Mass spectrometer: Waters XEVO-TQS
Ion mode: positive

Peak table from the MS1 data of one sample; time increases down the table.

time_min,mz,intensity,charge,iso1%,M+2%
3.11,177.882,7.9e6,-,-,-
3.11,178.266,7.7e6,-,-,-
3.11,177.690,7.4e6,-,-,-
3.11,177.818,7.1e6,-,-,-
3.11,178.010,7.0e6,-,-,-
3.11,422.190,6.6e6,-,-,-
3.11,268.257,6.5e6,-,-,-
3.11,421.806,6.0e6,-,-,-
3.11,362.025,4.3e6,-,-,-
3.11,422.318,4.2e6,-,-,-
3.11,337.255,3.6e6,-,-,-
3.11,375.978,3.1e6,-,-,-
3.16,268.129,7.7e6,-,-,-
3.16,422.126,6.8e6,-,-,-
3.16,268.321,5.3e6,-,-,-
3.16,267.553,5.0e6,-,-,-
3.16,422.766,2.6e6,-,-,-
3.22,267.873,8.6e6,-,-,-
3.22,422.062,7.7e6,-,-,-
3.22,137.111,7.6e6,-,-,-
3.22,136.791,7.4e6,-,-,-
3.22,136.855,7.3e6,-,-,-
3.22,136.663,7.1e6,-,-,-
3.22,267.617,6.0e6,-,-,-
3.22,421.678,5.7e6,-,-,-
3.22,136.599,5.6e6,-,-,-
3.22,137.303,4.1e6,-,-,-
3.22,278.498,3.9e6,-,-,-
3.22,190.875,3.4e6,-,-,-
3.22,366.825,3.3e6,-,-,-
3.22,166.745,2.9e6,-,-,-
3.22,58.577,2.8e6,-,-,-
3.27,181.723,8.3e6,-,-,-
3.27,181.659,7.3e6,-,-,-
3.27,421.614,5.9e6,-,-,-
3.27,198.684,3.2e6,-,-,-
3.27,202.332,2.6e6,-,-,-
3.27,201.948,2.5e6,-,-,-
3.32,421.998,6.2e6,-,-,-
3.32,185.819,3.9e6,-,-,-
